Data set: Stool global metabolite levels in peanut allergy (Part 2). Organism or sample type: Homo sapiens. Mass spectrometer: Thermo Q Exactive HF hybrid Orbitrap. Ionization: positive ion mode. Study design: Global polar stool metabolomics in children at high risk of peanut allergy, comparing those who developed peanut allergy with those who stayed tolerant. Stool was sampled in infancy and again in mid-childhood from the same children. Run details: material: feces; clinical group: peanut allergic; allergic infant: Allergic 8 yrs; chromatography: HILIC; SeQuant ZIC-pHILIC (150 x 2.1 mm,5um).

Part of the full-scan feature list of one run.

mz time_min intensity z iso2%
270.060 15.00 3.6e5 1 -
137.983 15.00 1.8e5 - -
148.061 15.02 8.2e5 1 -
270.061 15.02 3.0e5 1 -
146.131 15.04 2.9e5 1 -
142.939 15.06 5.7e5 - -
145.165 15.06 2.9e5 1 -
337.170 15.06 2.6e5 1 -
337.173 15.08 3.6e5 1 -
164.921 15.08 2.2e5 - -
205.155 15.11 2.2e5 1 4
263.161 15.15 2.6e5 1 -
263.159 15.17 2.5e5 1 -
149.108 15.19 2.6e5 - -
147.113 15.19 1.6e5 - -
227.159 15.19 1.3e5 - -
120.102 15.26 3.9e5 - -
227.138 15.28 1.5e5 - -
89.072 15.32 2.1e5 - -
214.091 15.37 1.5e5 - -
74.061 15.43 1.6e5 - -
227.139 15.45 2.4e5 1 -
100.076 15.47 5.5e5 - -
117.103 15.49 8.5e5 1 -
106.087 15.49 6.3e5 1 -
226.156 15.64 1.9e5 - -
157.097 15.66 7.9e5 1 -
86.097 15.68 2.7e5 - -
97.992 15.68 1.9e5 - -
72.082 15.77 8.2e5 - -
137.984 15.77 1.6e5 - -
123.092 15.77 1.5e5 - -
107.050 15.79 2.6e5 - -
97.992 15.79 1.8e5 - -
197.129 15.79 1.5e5 1 -
212.140 15.81 2.0e5 - -
191.139 15.81 1.6e5 - -
86.097 15.92 3.0e5 - -
228.134 15.92 1.5e5 - -
228.135 15.98 1.5e5 1 -
86.097 16.00 3.0e5 - -
107.050 16.03 7.2e5 1 -
153.103 16.03 1.5e5 - -
187.108 16.05 6.8e5 1 -
183.113 16.05 6.7e5 - -
97.992 16.05 2.4e5 - -
213.098 16.05 2.1e5 - -
161.129 16.07 2.7e5 - -
227.140 16.07 1.5e5 - -
130.602 16.15 1.4e5 - -
147.113 16.17 3.1e5 - -
105.043 16.17 1.3e5 - -
168.030 16.20 1.8e5 - -
227.139 16.24 1.7e5 1 -
213.124 16.28 1.9e5 - -
144.048 16.39 3.1e5 - -
121.065 16.39 1.6e5 - -
227.140 16.41 1.5e5 1 -
123.092 16.43 1.5e5 - -
180.045 16.59 1.5e5 - -
137.984 16.61 1.8e5 - -
86.097 16.63 3.3e5 - -
123.092 16.63 2.2e5 - -
202.922 16.63 1.7e5 - -
103.124 16.63 1.5e5 - -
172.145 16.65 2.3e5 - -
88.076 16.67 1.9e5 - -
205.155 16.72 4.4e5 1 -
146.981 16.72 2.6e5 - -
81.053 16.74 2.2e5 - -
130.087 16.81 1.7e5 - -
151.659 16.83 4.8e5 - -
88.076 16.83 1.8e5 - -
234.077 16.85 1.6e5 - -
266.116 16.89 1.7e5 - -
164.930 16.89 1.7e5 - -
164.067 16.89 1.4e5 - -
154.086 16.91 2.2e5 1 -
162.929 16.91 1.6e5 - -
151.692 16.91 1.4e5 2 -
151.591 16.93 9.2e5 - -
151.607 16.95 1.8e5 - -
152.069 16.95 1.4e5 - -
219.170 16.97 1.8e5 - -
142.948 16.97 1.5e5 - -
303.245 16.97 1.3e5 - -
152.070 16.99 2.4e5 2 -
88.076 16.99 1.4e5 - -
216.156 17.02 3.3e5 2 -
164.128 17.02 2.5e5 - -
152.626 17.06 2.4e5 - -
151.183 17.08 2.6e5 2 -
151.659 17.11 9.2e5 - -
121.065 17.11 6.5e5 1 -
151.558 17.11 2.0e5 2 -
159.113 17.11 1.4e5 - -
151.694 17.11 1.3e5 - -
153.130 17.13 1.6e5 - -
151.593 17.15 7.3e5 - -
102.092 17.15 6.0e5 - -
216.157 17.15 3.1e5 - -
145.120 17.15 1.8e5 - -
90.056 17.15 1.6e5 - -
142.948 17.17 1.6e5 - -
146.118 17.23 2.7e5 - -
151.593 17.25 4.7e5 - -
243.135 17.32 2.4e5 1 -
104.107 17.38 6.2e5 1 -
205.155 17.38 3.8e5 - -
180.045 17.38 1.5e5 - -
183.113 17.38 1.4e5 - -
97.992 17.40 2.7e5 - -
167.118 17.40 2.7e5 - -
86.097 17.40 2.6e5 - -
243.133 17.40 2.4e5 - -
254.162 17.40 2.0e5 1 -
151.592 17.42 1.7e5 - -
76.076 17.44 3.0e5 - -
70.066 17.44 2.0e5 - -
254.160 17.44 1.8e5 - -
180.102 17.46 5.2e5 - -
287.159 17.49 1.6e5 - -
177.061 17.53 3.3e5 1 -
200.151 17.53 1.6e5 - -
287.161 17.53 1.4e5 - -
97.992 17.60 2.6e5 - -
177.087 17.62 3.6e5 - -
191.139 17.64 1.7e5 - -
213.099 17.64 1.5e5 - -
207.122 17.70 1.6e5 - -
177.103 17.70 1.5e5 1 -
97.992 17.76 3.1e5 - -
145.134 17.78 1.4e5 - -
207.122 17.83 1.5e5 1 -
171.113 17.87 2.8e5 - -
234.078 17.87 1.7e5 1 -
247.184 17.92 1.6e5 - -
273.145 18.02 1.7e5 1 -
90.092 18.07 6.5e5 - -
81.053 18.07 1.8e5 - -
273.143 18.11 1.6e5 - -
90.056 18.13 3.2e5 - -
117.103 18.13 1.4e5 - -
319.162 18.24 1.9e5 1 -
104.071 18.26 5.5e5 - -
213.099 18.26 1.7e5 1 -
168.946 18.30 4.6e5 - -
137.984 18.33 2.8e5 - -
146.981 18.33 2.7e5 - -
234.078 18.33 2.0e5 - -
319.160 18.33 1.6e5 1 -
189.135 18.35 1.6e5 - -
103.124 18.46 2.8e5 - -
202.922 18.46 2.0e5 - -
120.102 18.48 1.4e5 - -
213.099 18.53 1.4e5 - -
97.992 18.57 3.5e5 - -
88.076 18.57 1.5e5 - -
234.077 18.59 1.4e5 - -
304.157 18.64 1.4e5 - -
200.090 18.66 3.3e5 1 -
180.045 18.70 2.1e5 - -
246.182 18.70 1.8e5 - -
280.202 18.74 2.7e5 1 -
95.061 18.76 2.6e5 - -
106.087 18.76 1.8e5 - -
175.119 18.76 1.4e5 - -
73.085 18.81 1.8e5 - -
192.123 18.89 5.6e5 - -
162.113 18.89 3.0e5 - -
200.151 18.91 6.5e5 - -
204.135 18.98 8.5e5 - -
123.056 18.98 4.4e5 - -
228.145 19.00 2.6e5 - -
234.077 19.06 3.5e5 1 -
213.098 19.06 2.3e5 - -
231.070 19.06 1.7e5 - -
171.124 19.11 2.6e5 1 -
146.981 19.16 1.6e5 - -
170.098 19.18 1.4e5 - -
180.045 19.18 1.4e5 - -
147.080 19.20 5.1e5 - -
171.124 19.20 1.9e5 - -
214.091 19.20 1.5e5 - -
136.097 19.22 1.5e5 - -
147.145 19.24 7.3e5 1 -
149.597 19.26 6.3e5 - -
213.099 19.26 3.4e5 - -
123.056 19.26 2.1e5 - -
200.151 19.28 5.1e5 - -
315.199 19.28 2.9e5 1 -
359.162 19.28 2.0e5 - -
219.170 19.30 3.3e5 - -
146.689 19.30 1.4e5 - -
147.145 19.32 7.0e5 - -
129.103 19.32 5.3e5 - -
293.217 19.34 9.1e5 1 -
315.201 19.34 2.2e5 1 -
148.110 19.36 7.2e5 - -
358.199 19.36 5.9e5 1 -
